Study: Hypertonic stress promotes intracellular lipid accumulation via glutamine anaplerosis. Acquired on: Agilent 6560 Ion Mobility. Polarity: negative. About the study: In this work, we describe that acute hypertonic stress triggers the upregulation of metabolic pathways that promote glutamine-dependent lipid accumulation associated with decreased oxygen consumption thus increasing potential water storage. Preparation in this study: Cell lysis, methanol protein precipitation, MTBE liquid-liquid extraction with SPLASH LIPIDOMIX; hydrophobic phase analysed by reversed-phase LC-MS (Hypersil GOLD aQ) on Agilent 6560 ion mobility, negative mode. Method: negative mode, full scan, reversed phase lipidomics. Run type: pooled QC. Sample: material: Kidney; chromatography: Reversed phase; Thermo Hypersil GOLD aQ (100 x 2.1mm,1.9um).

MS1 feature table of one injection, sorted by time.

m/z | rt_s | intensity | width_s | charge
255.005 | 617 | 9.6e3 | 10 | -
289.007 | 618 | 1.3e4 | 173 | -
283.003 | 618 | 1.1e4 | 32 | -
409.010 | 618 | 1.1e4 | 50 | -
244.997 | 618 | 1.1e4 | 5 | -
780.518 | 618 | 1.0e4 | 24 | 1
915.597 | 619 | 2.1e4 | 7 | 1
1191.769 | 619 | 1.6e4 | 7 | 1
303.003 | 619 | 1.1e4 | 61 | -
843.519 | 619 | 1.0e4 | 20 | -
116.996 | 619 | 7.8e3 | 56 | -
285.000 | 620 | 1.3e4 | 148 | -
299.001 | 620 | 1.2e4 | 66 | -
443.015 | 620 | 1.0e4 | 76 | -
218.988 | 620 | 9.7e3 | 51 | -
373.010 | 621 | 1.7e4 | 293 | -
453.014 | 621 | 1.2e4 | 282 | -
271.003 | 621 | 9.9e3 | 23 | -
280.999 | 622 | 1.5e4 | 87 | -
363.008 | 623 | 1.3e4 | 89 | -
254.987 | 623 | 1.3e4 | 35 | -
421.013 | 623 | 1.2e4 | 116 | -
341.005 | 624 | 1.9e4 | 278 | -
405.014 | 624 | 1.5e4 | 320 | -
337.009 | 624 | 1.2e4 | 19 | -
403.012 | 624 | 1.1e4 | 216 | -
435.013 | 624 | 1.1e4 | 177 | -
509.022 | 624 | 1.1e4 | 309 | -
503.019 | 624 | 1.0e4 | 99 | -
236.997 | 625 | 1.4e4 | 293 | -
465.017 | 625 | 1.4e4 | 211 | -
371.009 | 625 | 1.3e4 | 172 | -
505.018 | 625 | 1.2e4 | 239 | -
483.017 | 625 | 1.2e4 | 90 | -
297.001 | 625 | 1.1e4 | 42 | -
651.033 | 625 | 1.1e4 | 327 | -
279.003 | 625 | 1.0e4 | 143 | -
369.002 | 626 | 1.4e4 | 35 | -
242.991 | 626 | 1.3e4 | 14 | -
335.005 | 626 | 1.3e4 | 60 | -
529.024 | 626 | 1.2e4 | 350 | -
397.012 | 626 | 1.2e4 | 123 | -
251.002 | 626 | 9.9e3 | 36 | -
255.002 | 626 | 9.0e3 | 10 | -
847.050 | 626 | 8.3e3 | 47 | -
311.006 | 626 | 8.1e3 | 11 | -
889.053 | 626 | 8.1e3 | 282 | -
893.050 | 626 | 7.7e3 | 11 | -
206.988 | 626 | 7.7e3 | 16 | -
381.008 | 627 | 1.2e4 | 220 | -
244.985 | 627 | 1.2e4 | 11 | -
449.015 | 627 | 1.2e4 | 117 | -
471.015 | 627 | 1.1e4 | 295 | -
619.029 | 627 | 1.1e4 | 330 | -
329.005 | 627 | 1.1e4 | 180 | -
219.004 | 627 | 1.1e4 | 72 | -
798.527 | 627 | 1.1e4 | 10 | -
292.999 | 627 | 9.1e3 | 18 | -
521.492 | 627 | 8.9e3 | 16 | -
210.999 | 627 | 8.5e3 | 89 | -
333.009 | 628 | 1.5e4 | 153 | -
273.009 | 628 | 1.3e4 | 111 | -
435.011 | 628 | 1.2e4 | 12 | -
325.002 | 628 | 1.1e4 | 179 | -
263.001 | 628 | 1.1e4 | 33 | -
301.005 | 629 | 1.5e4 | 124 | -
455.015 | 629 | 1.4e4 | 329 | -
266.999 | 629 | 1.0e4 | 33 | -
233.003 | 629 | 9.4e3 | 139 | -
805.488 | 629 | 9.3e3 | 31 | -
327.000 | 629 | 9.2e3 | 5 | -
762.507 | 629 | 7.8e3 | 7 | -
720.480 | 630 | 2.3e4 | 10 | 1
355.013 | 630 | 1.6e4 | 138 | -
242.987 | 630 | 1.1e4 | 8 | -
393.010 | 630 | 9.9e3 | 59 | -
267.005 | 630 | 9.7e3 | 22 | -
764.522 | 630 | 8.0e3 | 69 | -
243.004 | 630 | 7.8e3 | 8 | -
856.505 | 631 | 1.5e4 | 21 | -
363.326 | 631 | 1.3e4 | 8 | -
230.987 | 632 | 1.2e4 | 61 | -
395.010 | 633 | 1.2e4 | 117 | -
754.502 | 633 | 7.6e3 | 10 | -
216.991 | 634 | 1.1e4 | 81 | -
252.991 | 634 | 9.7e3 | 136 | -
483.013 | 635 | 1.2e4 | 7 | -
525.024 | 635 | 1.1e4 | 313 | -
265.009 | 635 | 8.1e3 | 25 | -
247.000 | 636 | 1.2e4 | 319 | -
264.996 | 636 | 1.2e4 | 17 | -
678.471 | 637 | 1.0e4 | 10 | -
260.996 | 637 | 8.8e3 | 19 | -
226.996 | 638 | 1.5e4 | 209 | -
439.013 | 638 | 1.2e4 | 184 | -
794.507 | 639 | 2.1e4 | 26 | -
734.480 | 639 | 1.4e4 | 13 | 1
547.024 | 639 | 1.2e4 | 151 | -
266.988 | 640 | 1.0e4 | 22 | -
347.004 | 640 | 8.6e3 | 6 | -
738.507 | 640 | 8.1e3 | 12 | -
794.549 | 640 | 8.0e3 | 8 | -
326.999 | 641 | 1.0e4 | 25 | -
212.997 | 641 | 8.9e3 | 45 | -
845.583 | 642 | 1.1e4 | 8 | -
214.995 | 642 | 9.1e3 | 45 | -
680.413 | 642 | 9.1e3 | 8 | -
650.403 | 643 | 1.3e4 | 9 | -
545.023 | 643 | 1.1e4 | 176 | -
599.027 | 644 | 1.1e4 | 165 | -
295.001 | 644 | 1.0e4 | 16 | -
162.982 | 644 | 1.0e4 | 93 | -
391.006 | 645 | 1.5e4 | 347 | -
242.991 | 645 | 1.3e4 | 15 | -
315.007 | 645 | 1.2e4 | 41 | -
291.006 | 646 | 1.8e4 | 225 | -
361.008 | 646 | 1.1e4 | 42 | -
264.991 | 646 | 1.1e4 | 25 | -
493.020 | 646 | 1.1e4 | 179 | -
429.016 | 646 | 1.1e4 | 147 | -
567.024 | 646 | 1.0e4 | 330 | -
245.002 | 646 | 1.0e4 | 11 | -
337.027 | 646 | 9.8e3 | 18 | -
931.057 | 646 | 8.3e3 | 241 | -
323.010 | 647 | 1.7e4 | 260 | -
307.003 | 647 | 1.5e4 | 285 | -
423.011 | 647 | 1.5e4 | 326 | -
437.017 | 647 | 1.4e4 | 247 | -
192.991 | 647 | 1.3e4 | 282 | -
589.029 | 647 | 1.1e4 | 169 | -
671.036 | 647 | 1.0e4 | 144 | -
459.018 | 647 | 1.0e4 | 236 | -
823.046 | 647 | 9.1e3 | 254 | -
235.000 | 647 | 8.7e3 | 231 | -
229.007 | 647 | 8.3e3 | 60 | -
309.000 | 648 | 1.8e4 | 260 | -
495.020 | 648 | 1.3e4 | 270 | -
417.012 | 648 | 1.2e4 | 325 | -
337.008 | 648 | 1.1e4 | 22 | -
491.019 | 648 | 1.1e4 | 325 | -
475.019 | 648 | 1.0e4 | 238 | -
603.029 | 648 | 9.4e3 | 267 | -
433.013 | 649 | 1.4e4 | 50 | -
385.010 | 649 | 1.3e4 | 85 | -
283.005 | 649 | 1.3e4 | 14 | -
519.022 | 649 | 1.3e4 | 322 | -
231.003 | 649 | 1.1e4 | 61 | -
267.006 | 649 | 9.4e3 | 11 | -
276.996 | 650 | 1.5e4 | 84 | -
357.004 | 650 | 1.3e4 | 322 | -
367.009 | 650 | 1.2e4 | 324 | -
365.012 | 650 | 1.2e4 | 329 | -
467.016 | 650 | 1.2e4 | 315 | -
257.003 | 650 | 1.1e4 | 276 | -
369.034 | 650 | 9.3e3 | 13 | -
817.049 | 650 | 8.3e3 | 72 | -
259.001 | 651 | 1.8e4 | 215 | -
369.003 | 651 | 1.4e4 | 16 | -
469.019 | 651 | 1.4e4 | 330 | -
254.987 | 651 | 1.2e4 | 13 | -
477.019 | 651 | 1.1e4 | 162 | -
543.025 | 651 | 1.1e4 | 240 | -
549.022 | 651 | 1.1e4 | 333 | -
503.020 | 651 | 1.0e4 | 24 | -
927.535 | 651 | 1.0e4 | 38 | 1
279.002 | 651 | 1.0e4 | 29 | -
747.037 | 651 | 8.8e3 | 12 | -
401.009 | 652 | 1.5e4 | 55 | -
369.006 | 652 | 1.3e4 | 19 | -
387.014 | 652 | 1.3e4 | 329 | -
317.004 | 652 | 1.3e4 | 179 | -
435.013 | 652 | 1.2e4 | 27 | -
292.999 | 652 | 9.1e3 | 26 | -
538.491 | 652 | 7.6e3 | 16 | -
898.559 | 653 | 1.5e4 | 8 | 1
415.014 | 653 | 1.4e4 | 322 | -
483.017 | 653 | 1.2e4 | 19 | -
349.008 | 653 | 1.0e4 | 16 | -
239.059 | 653 | 1.0e4 | 5 | -
725.039 | 653 | 9.9e3 | 320 | -
253.009 | 653 | 7.7e3 | 78 | -
379.009 | 654 | 1.3e4 | 290 | -
336.998 | 654 | 1.2e4 | 18 | -
445.015 | 654 | 1.2e4 | 259 | -
427.015 | 654 | 1.1e4 | 145 | -
754.502 | 655 | 1.3e4 | 11 | 1
551.026 | 655 | 1.3e4 | 43 | -
593.029 | 655 | 1.2e4 | 169 | -
501.021 | 655 | 1.2e4 | 323 | -
535.021 | 655 | 1.1e4 | 43 | -
555.023 | 655 | 1.1e4 | 289 | -
327.004 | 655 | 1.0e4 | 18 | -
701.039 | 655 | 1.0e4 | 29 | -
282.998 | 655 | 9.7e3 | 10 | -
339.007 | 657 | 1.6e4 | 320 | -
1173.759 | 657 | 1.5e4 | 6 | 1
269.001 | 657 | 1.4e4 | 348 | -
565.025 | 657 | 1.1e4 | 322 | -
305.020 | 657 | 9.2e3 | 14 | -
679.532 | 657 | 7.7e3 | 5 | -
254.995 | 658 | 1.0e4 | 10 | -
244.985 | 658 | 1.0e4 | 7 | -
377.009 | 658 | 1.0e4 | 219 | -
295.004 | 658 | 9.8e3 | 12 | -
245.002 | 658 | 9.6e3 | 10 | -
347.007 | 658 | 9.4e3 | 13 | -
761.537 | 658 | 8.1e3 | 5 | -
650.403 | 659 | 1.7e4 | 8 | -
680.414 | 659 | 1.4e4 | 7 | 1
515.020 | 659 | 1.3e4 | 324 | -
693.036 | 659 | 1.1e4 | 318 | -
274.999 | 659 | 1.1e4 | 175 | -
641.032 | 659 | 1.1e4 | 323 | -
285.001 | 659 | 1.1e4 | 9 | -
483.019 | 659 | 1.1e4 | 9 | -
457.016 | 659 | 1.1e4 | 124 | -
573.027 | 659 | 1.0e4 | 332 | -
228.991 | 659 | 9.8e3 | 243 | -
846.580 | 659 | 9.7e3 | 13 | -
521.021 | 659 | 9.6e3 | 307 | -
649.032 | 659 | 9.5e3 | 79 | -
311.004 | 659 | 9.0e3 | 35 | -
810.515 | 659 | 8.5e3 | 4 | -
252.995 | 659 | 8.3e3 | 8 | -
321.007 | 660 | 1.3e4 | 144 | -
473.014 | 660 | 1.2e4 | 192 | -
537.022 | 660 | 1.2e4 | 333 | -
313.006 | 660 | 1.2e4 | 233 | -
463.017 | 660 | 1.2e4 | 329 | -
299.002 | 660 | 1.1e4 | 9 | -
375.006 | 660 | 1.1e4 | 72 | -
425.014 | 660 | 1.0e4 | 280 | -
407.009 | 660 | 1.0e4 | 75 | -
669.034 | 660 | 1.0e4 | 319 | -
266.999 | 660 | 1.0e4 | 13 | -
591.029 | 660 | 9.9e3 | 37 | -
737.040 | 660 | 9.9e3 | 320 | -
263.004 | 660 | 9.4e3 | 11 | -
265.009 | 660 | 8.6e3 | 9 | -
232.985 | 660 | 8.4e3 | 209 | -
351.007 | 661 | 1.6e4 | 333 | -
331.003 | 661 | 1.3e4 | 48 | -
413.012 | 661 | 1.3e4 | 205 | -
449.017 | 661 | 1.2e4 | 10 | -
527.022 | 661 | 1.2e4 | 182 | -
661.033 | 661 | 1.1e4 | 320 | -
479.020 | 661 | 1.1e4 | 113 | -
481.017 | 661 | 1.1e4 | 299 | -
441.009 | 661 | 1.1e4 | 25 | -
517.019 | 661 | 1.0e4 | 69 | -
523.021 | 661 | 1.0e4 | 246 | -
695.035 | 661 | 1.0e4 | 330 | -
667.035 | 661 | 1.0e4 | 239 | -
461.020 | 661 | 1.0e4 | 18 | -
871.051 | 661 | 9.0e3 | 278 | -
883.053 | 661 | 8.0e3 | 201 | -
487.019 | 662 | 1.4e4 | 326 | -
419.013 | 662 | 1.2e4 | 42 | -
675.035 | 662 | 1.1e4 | 120 | -
691.035 | 662 | 1.0e4 | 231 | -
489.017 | 662 | 1.0e4 | 67 | -
539.023 | 662 | 9.8e3 | 66 | -
220.985 | 662 | 9.4e3 | 328 | -
923.056 | 662 | 7.8e3 | 26 | -
561.027 | 663 | 1.2e4 | 331 | -
841.048 | 663 | 8.9e3 | 18 | -
633.032 | 664 | 1.1e4 | 269 | -
507.021 | 664 | 1.1e4 | 271 | -
170.987 | 664 | 8.9e3 | 303 | -
791.044 | 665 | 9.5e3 | 77 | -
511.398 | 667 | 1.6e4 | 9 | -
538.394 | 668 | 2.1e4 | 6 | -
864.595 | 668 | 2.1e4 | 8 | 1
581.512 | 668 | 1.9e4 | 11 | -
565.518 | 668 | 1.8e4 | 17 | -
495.441 | 668 | 1.6e4 | 12 | -
539.394 | 668 | 1.5e4 | 7 | -
341.232 | 668 | 1.4e4 | 11 | -
551.466 | 668 | 1.4e4 | 10 | -
313.238 | 668 | 1.3e4 | 15 | -
523.505 | 668 | 1.2e4 | 9 | -
509.419 | 668 | 1.2e4 | 10 | -
511.435 | 668 | 1.2e4 | 8 | -
626.303 | 668 | 1.1e4 | 7 | -
483.367 | 668 | 1.1e4 | 9 | -
467.409 | 668 | 1.0e4 | 9 | -
568.262 | 668 | 1.0e4 | 8 | -
653.333 | 668 | 1.0e4 | 8 | -
508.480 | 668 | 1.0e4 | 9 | -
369.264 | 668 | 9.9e3 | 8 | -
598.305 | 668 | 9.8e3 | 6 | -
609.546 | 669 | 2.4e4 | 13 | 1
593.513 | 669 | 2.4e4 | 11 | 1
705.469 | 669 | 2.2e4 | 7 | -
621.544 | 669 | 2.1e4 | 11 | 1
751.630 | 669 | 1.8e4 | 10 | -
459.227 | 669 | 1.8e4 | 12 | -
707.601 | 669 | 1.8e4 | 9 | -
793.483 | 669 | 1.7e4 | 7 | -
780.518 | 669 | 1.7e4 | 7 | -
765.624 | 669 | 1.6e4 | 9 | -
767.629 | 669 | 1.5e4 | 8 | 1
807.662 | 669 | 1.5e4 | 9 | 1
692.463 | 669 | 1.5e4 | 7 | -
521.493 | 669 | 1.4e4 | 11 | -
523.472 | 669 | 1.4e4 | 12 | -
579.532 | 669 | 1.4e4 | 9 | -
445.243 | 669 | 1.4e4 | 10 | -
545.280 | 669 | 1.4e4 | 8 | -
625.341 | 669 | 1.3e4 | 6 | -
329.160 | 669 | 1.3e4 | 15 | -
675.352 | 669 | 1.3e4 | 7 | -
661.573 | 669 | 1.3e4 | 6 | -
503.284 | 669 | 1.3e4 | 9 | -
615.313 | 669 | 1.3e4 | 9 | -
487.251 | 669 | 1.3e4 | 10 | -
453.395 | 669 | 1.2e4 | 10 | -
687.347 | 669 | 1.2e4 | 6 | -
559.280 | 669 | 1.2e4 | 6 | -
655.339 | 669 | 1.2e4 | 8 | -
792.551 | 669 | 1.2e4 | 4 | 1
475.255 | 669 | 1.2e4 | 10 | -
597.310 | 669 | 1.2e4 | 6 | -
645.325 | 669 | 1.2e4 | 7 | -
570.276 | 669 | 1.2e4 | 7 | -
285.207 | 669 | 1.2e4 | 11 | -
383.279 | 669 | 1.2e4 | 9 | -
517.299 | 669 | 1.2e4 | 7 | -
339.198 | 669 | 1.2e4 | 5 | -
725.589 | 669 | 1.2e4 | 8 | -
677.603 | 669 | 1.2e4 | 10 | -
299.149 | 669 | 1.2e4 | 9 | -
517.253 | 669 | 1.1e4 | 8 | -
679.363 | 669 | 1.1e4 | 7 | -
567.498 | 669 | 1.1e4 | 10 | -
677.351 | 669 | 1.1e4 | 7 | -
614.312 | 669 | 1.1e4 | 8 | -
723.642 | 669 | 1.1e4 | 8 | -
433.242 | 669 | 1.1e4 | 7 | -
825.659 | 669 | 1.1e4 | 6 | -
733.622 | 669 | 1.1e4 | 7 | -
781.629 | 669 | 1.1e4 | 8 | -
567.460 | 669 | 1.1e4 | 10 | -
731.384 | 669 | 1.1e4 | 6 | -
485.252 | 669 | 1.1e4 | 6 | -
689.350 | 669 | 1.1e4 | 7 | -
459.253 | 669 | 1.1e4 | 9 | -
457.279 | 669 | 1.1e4 | 8 | -
610.300 | 669 | 1.0e4 | 6 | -
739.640 | 669 | 1.0e4 | 8 | -
591.532 | 669 | 1.0e4 | 7 | -
577.319 | 669 | 1.0e4 | 8 | -
612.309 | 669 | 1.0e4 | 5 | -
724.574 | 669 | 1.0e4 | 7 | -
909.718 | 669 | 9.9e3 | 6 | -
879.697 | 669 | 9.6e3 | 4 | -
525.413 | 669 | 9.5e3 | 10 | -
666.333 | 669 | 9.4e3 | 7 | -
463.243 | 669 | 9.2e3 | 5 | -
185.081 | 670 | 2.2e4 | 9 | -
155.071 | 670 | 2.2e4 | 9 | -
808.544 | 670 | 2.1e4 | 9 | 1
489.271 | 670 | 2.1e4 | 12 | -
127.040 | 670 | 2.0e4 | 13 | -
813.482 | 670 | 1.9e4 | 7 | -
215.092 | 670 | 1.8e4 | 11 | -
823.660 | 670 | 1.8e4 | 9 | -
807.524 | 670 | 1.8e4 | 8 | -
735.612 | 670 | 1.7e4 | 9 | -
869.516 | 670 | 1.7e4 | 9 | 1
613.318 | 670 | 1.7e4 | 8 | -
695.578 | 670 | 1.6e4 | 9 | -
297.153 | 670 | 1.5e4 | 9 | -
793.658 | 670 | 1.5e4 | 11 | -
129.055 | 670 | 1.5e4 | 9 | -
507.276 | 670 | 1.5e4 | 10 | -
753.613 | 670 | 1.5e4 | 8 | -
695.612 | 670 | 1.4e4 | 11 | -
806.516 | 670 | 1.4e4 | 6 | -
523.271 | 670 | 1.4e4 | 7 | -
403.196 | 670 | 1.4e4 | 11 | -
549.325 | 670 | 1.4e4 | 9 | -
605.352 | 670 | 1.4e4 | 8 | -
561.271 | 670 | 1.4e4 | 7 | -
810.558 | 670 | 1.4e4 | 7 | -
617.318 | 670 | 1.3e4 | 6 | -
577.518 | 670 | 1.3e4 | 8 | -
735.645 | 670 | 1.3e4 | 7 | -
575.346 | 670 | 1.3e4 | 6 | -
619.314 | 670 | 1.3e4 | 6 | -
137.060 | 670 | 1.3e4 | 7 | -
851.689 | 670 | 1.3e4 | 9 | -
639.344 | 670 | 1.3e4 | 7 | -
503.245 | 670 | 1.3e4 | 8 | -
345.155 | 670 | 1.3e4 | 9 | -
603.290 | 670 | 1.3e4 | 7 | -
641.342 | 670 | 1.2e4 | 7 | -
561.323 | 670 | 1.2e4 | 8 | -
519.279 | 670 | 1.2e4 | 8 | -
607.314 | 670 | 1.2e4 | 7 | -
